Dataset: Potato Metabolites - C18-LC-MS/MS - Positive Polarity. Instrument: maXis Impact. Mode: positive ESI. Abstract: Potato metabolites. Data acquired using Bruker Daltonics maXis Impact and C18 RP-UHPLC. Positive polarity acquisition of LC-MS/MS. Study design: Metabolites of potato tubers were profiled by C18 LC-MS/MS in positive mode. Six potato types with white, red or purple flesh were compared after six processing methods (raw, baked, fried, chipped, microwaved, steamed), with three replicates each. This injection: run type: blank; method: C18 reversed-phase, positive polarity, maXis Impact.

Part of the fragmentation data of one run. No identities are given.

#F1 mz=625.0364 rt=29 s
strong (>30%): 622.028 623.031
medium (5-30%): 540.005 477.988 558.015 541.007
weak (<5%): 393.969 455.987 475.992 415.971

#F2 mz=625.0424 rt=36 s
strong (>30%): 622.028 623.031
medium (5-30%): 540.006 477.989 558.016 541.007
weak (<5%): 393.970 475.993 455.986 415.973

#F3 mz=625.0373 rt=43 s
strong (>30%): 622.029 623.032
medium (5-30%): 540.004 477.989 393.971 541.007 558.017
weak (<5%): 475.995 455.986 331.953

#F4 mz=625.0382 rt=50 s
strong (>30%): 622.029 623.031
medium (5-30%): 540.004 477.987
weak (<5%): 558.014 475.992 413.974 541.008 393.970 455.984

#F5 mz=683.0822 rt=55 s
strong (>30%): 622.027
medium (5-30%): 540.008 623.033 393.968 624.010 322.037
weak (<5%): 394.331 185.049 626.382 664.096

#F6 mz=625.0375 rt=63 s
strong (>30%): 622.028 623.032
medium (5-30%): 540.004 477.987 558.016 475.994 393.970 541.007
weak (<5%): 413.977 455.984

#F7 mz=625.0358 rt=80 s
strong (>30%): 622.029 623.032
medium (5-30%): 540.005 477.987 558.017 393.970 541.006 475.994
weak (<5%): 455.987 413.975

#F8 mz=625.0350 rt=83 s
strong (>30%): 622.028 623.032
medium (5-30%): 540.006 477.988 558.016 475.994 541.008
weak (<5%): 393.971

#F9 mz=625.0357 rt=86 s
strong (>30%): 622.029 623.031
medium (5-30%): 540.005 558.015 477.987
weak (<5%): 455.985 475.994 541.008 393.968 331.955

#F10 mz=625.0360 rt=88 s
strong (>30%): 622.029 623.031
medium (5-30%): 540.005 477.989 558.015
weak (<5%): 455.986 475.991 541.006 393.972 331.954

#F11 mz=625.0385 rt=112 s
strong (>30%): 622.028 623.032
medium (5-30%): 540.005 558.017 477.990
weak (<5%): 541.008 455.985 393.971

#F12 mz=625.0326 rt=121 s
strong (>30%): 622.029 623.031
medium (5-30%): 540.006 477.988
weak (<5%): 558.016 541.008 393.970 475.992 331.952 455.986

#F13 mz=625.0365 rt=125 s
strong (>30%): 622.028 623.031
medium (5-30%): 540.004 558.013 477.988
weak (<5%): 393.970 415.971 413.975 541.007 475.993

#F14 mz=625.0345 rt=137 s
strong (>30%): 622.028 623.030
medium (5-30%): 540.005 477.989 558.014 541.006
weak (<5%): 413.975 475.994 455.986 415.971

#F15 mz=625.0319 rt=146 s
strong (>30%): 622.029 623.031
medium (5-30%): 540.005 477.989 558.017
weak (<5%): 455.985 541.007 475.992 393.970 415.972

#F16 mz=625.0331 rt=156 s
strong (>30%): 622.029 623.031
medium (5-30%): 540.006 477.988 558.015 393.970 541.010
weak (<5%): 455.985 475.992

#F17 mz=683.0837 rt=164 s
strong (>30%): 622.028
medium (5-30%): 623.032 540.000 489.791 547.442 558.005 477.996 373.905
weak (<5%): 301.136 435.441

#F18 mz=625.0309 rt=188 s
strong (>30%): 622.029 623.031
medium (5-30%): 540.005 558.017 477.990 475.991
weak (<5%): 393.970 455.988 541.007

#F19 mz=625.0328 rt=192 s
strong (>30%): 622.029 623.032
medium (5-30%): 540.005 558.017 477.987
weak (<5%): 475.992 393.972 541.007 455.987 331.953

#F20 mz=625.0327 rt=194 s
strong (>30%): 622.029 623.031
medium (5-30%): 540.006 477.988 558.015 475.993 413.974
weak (<5%): 455.988 541.009 393.970

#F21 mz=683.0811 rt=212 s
strong (>30%): 622.028 623.026
medium (5-30%): 624.052 540.008 283.772 620.979 129.098 337.943 462.405 469.013

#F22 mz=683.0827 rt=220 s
strong (>30%): 622.027
medium (5-30%): 623.028 624.031 558.004 644.024 316.923 274.926 540.024 602.021 622.139

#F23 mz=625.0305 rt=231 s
strong (>30%): 622.028 623.031
medium (5-30%): 540.006 477.990 558.015 541.008
weak (<5%): 455.985 393.971 475.993

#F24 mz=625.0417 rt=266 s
strong (>30%): 622.028 623.032
medium (5-30%): 540.006 477.989 475.992 541.008 558.016
weak (<5%): 393.970 455.989 415.971

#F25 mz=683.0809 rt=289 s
strong (>30%): 622.027
medium (5-30%): 623.026 540.005 129.104 624.080 386.947 215.154 156.080 558.018 82.867

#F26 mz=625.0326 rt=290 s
strong (>30%): 622.028 623.031
medium (5-30%): 540.005 477.989 541.009
weak (<5%): 558.015 455.984 475.992 393.970 413.975

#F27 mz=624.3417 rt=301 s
strong (>30%): 622.029
medium (5-30%): 540.005 477.989
weak (<5%): 558.016 475.993 393.971 415.969

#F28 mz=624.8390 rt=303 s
strong (>30%): 622.029
medium (5-30%): 623.031 540.007 477.988
weak (<5%): 558.017 393.970 475.994

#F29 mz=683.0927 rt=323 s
strong (>30%): 622.027
medium (5-30%): 623.026 624.027 540.008 101.109 451.943 183.075 411.226 503.287 337.136

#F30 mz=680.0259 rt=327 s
strong (>30%): 622.030
medium (5-30%): 623.024 532.776 198.097 539.999 255.120 157.135 202.088 159.084 417.207

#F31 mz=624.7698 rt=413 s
strong (>30%): 622.028
medium (5-30%): 623.031 540.005 477.989
weak (<5%): 558.016 393.969 541.006

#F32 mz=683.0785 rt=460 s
strong (>30%): 622.028 623.028
medium (5-30%): 622.152 268.128 533.892 160.012 540.000 415.017 353.963 642.121

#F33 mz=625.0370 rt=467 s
strong (>30%): 622.029 623.032
medium (5-30%): 540.005 477.992 558.018 475.995
weak (<5%): 393.970 541.009 331.951 455.983

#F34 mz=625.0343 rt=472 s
strong (>30%): 622.028 623.031
medium (5-30%): 540.005 477.990 393.969 558.017
weak (<5%): 541.009 475.994 455.983 413.976

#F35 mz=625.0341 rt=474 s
strong (>30%): 622.029 623.031
medium (5-30%): 540.003 477.990 541.007 558.017 393.970
weak (<5%): 475.994 351.958 415.969

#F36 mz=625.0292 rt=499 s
strong (>30%): 622.028 623.032
medium (5-30%): 540.004 558.016 477.990
weak (<5%): 541.010 455.984 413.977 331.951 475.994

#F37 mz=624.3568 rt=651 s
strong (>30%): 622.029
medium (5-30%): 540.007 477.990 558.013
weak (<5%): 475.995 393.969 455.990 413.977

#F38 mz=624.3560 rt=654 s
strong (>30%): 622.029
medium (5-30%): 540.006 477.988 558.019
weak (<5%): 455.987 393.969 415.972 331.952

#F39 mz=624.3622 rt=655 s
strong (>30%): 622.028
medium (5-30%): 540.007 393.972
weak (<5%): 455.986 558.019 477.987 331.949 475.994 415.973

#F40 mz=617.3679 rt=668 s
strong (>30%): 540.008 455.980 475.996 328.827 111.120 261.039 104.071
medium (5-30%): 558.004 126.010 212.137

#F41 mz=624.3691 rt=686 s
strong (>30%): 622.029
medium (5-30%): 540.004
weak (<5%): 393.970 455.986 475.992 558.016 477.988

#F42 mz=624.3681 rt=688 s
strong (>30%): 622.029
medium (5-30%): 540.006 477.991
weak (<5%): 558.016 415.972 393.972

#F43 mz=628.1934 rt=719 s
strong (>30%): 355.069 223.063 299.062 356.070 285.008 371.104 225.043
medium (5-30%): 357.068 207.032 282.054

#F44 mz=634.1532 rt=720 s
strong (>30%): 634.152
medium (5-30%): 287.021 151.041 431.088 343.017 269.008 223.068 227.046 291.003 359.048

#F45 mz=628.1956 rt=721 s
strong (>30%): 355.070 225.045 299.066 223.062 281.050 300.058 357.067 356.072 359.025 301.054

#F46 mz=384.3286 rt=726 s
strong (>30%): 384.326
medium (5-30%): 147.038 111.084 108.050 216.129 235.151 192.866 117.066 202.103 220.846
